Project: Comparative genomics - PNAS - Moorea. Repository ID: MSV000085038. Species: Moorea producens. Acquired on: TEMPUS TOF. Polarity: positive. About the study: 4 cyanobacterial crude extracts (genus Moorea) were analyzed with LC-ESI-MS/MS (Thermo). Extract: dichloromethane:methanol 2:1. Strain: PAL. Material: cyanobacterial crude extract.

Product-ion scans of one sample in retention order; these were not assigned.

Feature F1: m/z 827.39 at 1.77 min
394.1787=9 419.0625=13 609.2654=8 612.3079=8 651.3489=100 652.4053=29 693.3511=22 694.4636=5 781.3765=7 785.2092=11

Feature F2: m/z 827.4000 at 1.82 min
394.2491=7 419.1462=13 612.2373=9 651.3612=100 652.3638=33 693.4250=18 694.3265=7 785.2438=9 786.4097=6 810.3062=7

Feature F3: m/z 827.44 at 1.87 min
394.2500=18 419.1405=18 609.2914=17 651.3567=100 652.3700=53 693.4111=33 694.3796=8 711.1968=10 712.1248=8 785.2531=12

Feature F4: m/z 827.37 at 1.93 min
394.1394=9 419.1064=12 461.3206=5 570.1394=9 612.2974=9 651.3271=100 652.4678=28 693.3781=27 785.1261=6 809.1797=10

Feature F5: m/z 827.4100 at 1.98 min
394.0680=13 419.1077=8 612.2291=9 613.4353=10 651.3442=100 652.3770=39 693.3962=18 694.2018=6 785.3192=6 809.9734=8

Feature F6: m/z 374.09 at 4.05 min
118.9521=9 166.1846=9 215.9743=10 230.1746=8 243.1130=9 246.8331=9 272.2256=9 342.1803=100 343.0443=11 357.2224=25

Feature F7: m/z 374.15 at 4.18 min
149.0123=9 220.1597=22 228.7882=12 260.1228=18 300.2729=16 324.0380=25 342.0601=100 343.3036=14 356.2560=43 374.1454=50

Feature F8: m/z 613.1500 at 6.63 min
323.0393=5 483.1232=25 533.2031=12 584.0826=16 595.4998=18 596.2017=100

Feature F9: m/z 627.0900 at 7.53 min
273.1561=12 404.2576=4 496.9509=33 610.0610=100

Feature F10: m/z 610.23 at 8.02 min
177.9832=7 196.0503=7 273.9547=14 387.0364=7 405.1083=15 469.0137=13 497.0060=100

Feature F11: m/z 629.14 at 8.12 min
498.0261=11 499.1271=19 610.9646=4 612.1699=100

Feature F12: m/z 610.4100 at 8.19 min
178.0599=5 274.0830=8 384.0057=8 405.1381=13 469.0758=13 497.0144=100

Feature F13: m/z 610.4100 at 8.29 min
178.1528=7 196.0779=5 274.0322=9 384.0311=6 405.1578=11 469.0872=14 496.9968=100

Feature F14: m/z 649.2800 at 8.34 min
404.0328=16 426.2629=13 444.1959=100 527.9990=5

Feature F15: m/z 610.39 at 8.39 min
274.0706=7 405.0895=15 469.1165=15 496.9872=100

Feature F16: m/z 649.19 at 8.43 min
270.2986=4 404.1105=19 426.0358=11 426.9211=6 444.1354=100 528.0771=4 592.2100=5

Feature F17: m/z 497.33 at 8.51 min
178.1105=55 246.0991=4 274.0239=21 383.9044=33 469.0593=100

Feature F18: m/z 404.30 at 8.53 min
160.8893=31 161.9439=19 245.7376=38 273.9431=100 291.9756=8 301.0289=4 303.8254=14 377.1501=12

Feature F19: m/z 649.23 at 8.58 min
404.0875=15 426.2849=12 444.1719=100 527.9150=5

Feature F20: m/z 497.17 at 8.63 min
178.0445=39 274.0048=15 292.0044=7 383.9764=31 469.0816=100

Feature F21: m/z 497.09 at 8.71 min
178.0445=62 273.9960=46 319.8958=4 383.9799=50 399.2552=5 451.3818=4 469.0237=100

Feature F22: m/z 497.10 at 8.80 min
147.1011=5 171.9095=6 178.1023=80 274.0463=33 384.0521=52 469.1507=100

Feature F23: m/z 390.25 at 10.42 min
161.0807=25 191.0964=35 206.8148=14 218.9539=18 225.0280=17 276.8719=32 321.7417=12 339.9390=36 372.1800=100 373.2070=28

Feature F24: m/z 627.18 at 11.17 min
469.2102=16 497.1703=36 610.1409=100

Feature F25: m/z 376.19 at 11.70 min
138.9073=17 145.0751=15 168.9482=27 183.7842=17 188.9872=14 211.0879=28 245.9652=10 273.9610=17 325.9507=18 358.1648=100

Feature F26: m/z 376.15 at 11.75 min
139.9184=12 155.1462=12 169.0515=39 183.0684=14 201.0644=11 211.1252=11 274.2444=16 326.2186=32 344.2250=25 358.2322=100

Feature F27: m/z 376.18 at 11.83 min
148.8251=8 150.8156=9 157.1967=8 169.1317=10 210.9869=14 243.0307=18 318.2417=8 326.1114=18 344.1385=20 358.1223=100

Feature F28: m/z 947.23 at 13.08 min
433.2168=15 684.3298=15 703.1405=16 704.0608=12 707.0034=24 763.0961=54 810.1890=18 823.1100=100 827.1063=15 887.1152=56

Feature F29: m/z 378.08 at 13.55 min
170.9825=16 277.7493=4 328.0916=19 346.1284=100 378.0848=9

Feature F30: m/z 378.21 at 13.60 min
171.0544=7 201.1534=6 213.1540=10 231.8474=9 279.0216=8 328.1572=15 346.1290=100 347.1844=16 359.0206=7 360.1874=11

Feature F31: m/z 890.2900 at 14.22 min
321.0397=9 448.0804=40 465.1428=10 533.1135=17 561.1116=95 777.1301=17 791.1411=24 793.0781=14 862.1638=100 872.2578=27

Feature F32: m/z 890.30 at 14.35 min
321.0378=14 448.0505=43 465.0876=6 533.1904=18 561.1058=85 777.1984=19 791.1450=22 793.1421=8 862.2137=100 872.3276=11

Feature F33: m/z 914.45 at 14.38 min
885.3782=100 886.3890=56 887.3589=15

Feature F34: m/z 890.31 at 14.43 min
320.9797=12 448.0201=41 533.1255=21 561.1281=100 763.1733=8 777.1338=19 791.0691=21 793.1290=9 862.1859=99 872.3481=18

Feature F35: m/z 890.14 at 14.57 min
447.8865=30 465.0582=29 533.1865=10 561.2141=100 615.2238=9 775.1646=13 777.2568=12 861.5817=11 862.3466=70 872.1709=32

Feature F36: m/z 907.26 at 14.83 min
320.7677=12 349.3970=7 369.0325=4 420.0836=7 466.0406=100 808.8988=18 832.6476=9 879.1501=5

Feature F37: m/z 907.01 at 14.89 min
321.1029=7 466.1062=100 538.2871=11 770.9775=6 789.6786=12 846.6615=4

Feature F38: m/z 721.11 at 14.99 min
391.0397=22 448.8450=4 466.9133=5 515.0868=12 542.1514=10 611.0679=22 643.0974=100 660.4158=5 661.4368=5 703.1144=4

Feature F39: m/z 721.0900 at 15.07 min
390.9763=18 414.3309=9 448.9389=14 492.1397=7 541.5177=21 569.0424=13 610.8220=19 629.0042=8 643.1288=100 685.2350=12

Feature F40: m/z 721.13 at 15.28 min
409.0310=14 527.1512=40 545.1677=86 605.0920=100 611.1306=19 629.0913=50 643.1490=14 661.2180=64 675.1412=14 689.1104=70

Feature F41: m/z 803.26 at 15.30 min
567.2622=36 627.1990=57 683.2388=87 743.1907=100

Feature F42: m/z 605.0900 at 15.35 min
408.2341=19 527.1611=55 545.1641=100 587.4238=7

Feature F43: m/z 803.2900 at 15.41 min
466.0271=6 566.9609=45 627.1775=59 665.2871=15 668.2198=9 683.2773=64 742.0988=21 743.2726=100 744.4841=18 786.4918=6

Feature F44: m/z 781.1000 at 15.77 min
289.7850=8 409.1251=7 451.0347=14 523.2908=8 671.2783=28 703.0818=100 720.9966=31 730.7531=7 740.6672=11 745.0272=10

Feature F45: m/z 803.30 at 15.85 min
529.2710=15 549.2112=18 627.1617=18 669.1829=12 699.2762=24 700.5048=29 725.1279=12 725.7324=11 743.1055=100 767.2229=13

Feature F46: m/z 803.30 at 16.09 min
487.1346=6 489.1966=13 633.2428=7 665.2979=17 681.3059=6 683.3158=4 725.2635=24 741.2842=6 743.2456=100 785.3120=6

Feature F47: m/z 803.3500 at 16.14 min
487.2750=7 489.2067=19 633.3354=5 665.2981=20 683.3477=7 725.2622=29 741.3026=6 743.2808=100 785.2477=7

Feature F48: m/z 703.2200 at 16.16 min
407.0065=11 474.1979=13 492.1421=29 503.0692=7 515.1980=9 524.1700=19 526.9458=6 611.2051=77 643.1881=100 671.2490=19

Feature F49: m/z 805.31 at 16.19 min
488.0955=8 489.1645=8 490.1746=11 666.3074=24 667.2937=9 726.3281=31 743.4180=8 744.2999=100 745.2812=39 786.2260=9

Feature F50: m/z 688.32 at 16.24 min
243.9238=5 356.9658=4 445.0750=21 571.0500=48 589.0653=100

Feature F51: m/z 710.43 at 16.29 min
496.2004=7 498.1772=31 499.2106=8 593.2332=50 594.2146=8 611.1764=100 612.1299=22 638.2823=16

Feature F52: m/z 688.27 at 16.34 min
244.0713=4 356.8821=7 445.0198=45 473.9845=5 475.9293=6 571.0906=49 589.0293=100 660.1931=5 670.2717=5

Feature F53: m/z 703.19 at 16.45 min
390.9680=18 492.1359=10 542.0787=11 593.1230=8 611.0745=27 643.1084=100 665.1666=9 666.9917=33 671.0957=19 684.7507=9

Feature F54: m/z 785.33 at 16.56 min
468.9746=10 531.0481=7 615.1282=5 647.2593=32 665.4067=6 681.7134=5 707.1899=23 725.2209=100

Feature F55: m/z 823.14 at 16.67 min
491.0932=30 492.0681=14 509.1974=28 524.1152=15 577.0623=7 653.1495=16 685.2734=42 745.1379=100 763.1749=86 804.9143=9

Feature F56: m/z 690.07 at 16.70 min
446.9393=48 460.0813=58 478.1976=100 571.0813=77 573.1147=94 590.1990=77 591.0398=63 597.9219=63 644.3694=60 671.7756=51

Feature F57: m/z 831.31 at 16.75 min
515.1840=7 619.1702=8 651.3245=19 667.2546=5 693.2716=5 711.2767=44 727.3708=5 753.2633=10 771.2976=100 772.2920=8

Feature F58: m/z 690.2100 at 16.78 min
381.8180=9 492.2158=8 524.3219=13 572.4633=17 573.1880=100 589.9731=12 597.1208=33 597.9343=23 630.2904=28 672.2622=13

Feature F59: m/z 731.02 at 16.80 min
587.1555=11 592.0227=37 611.1394=24 630.9270=23 647.1074=17 656.2397=14 657.3462=15 658.3115=33 671.2433=100 698.8198=25

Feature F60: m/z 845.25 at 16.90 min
609.2091=58 665.2336=9 669.1943=29 725.2533=100 785.2070=71
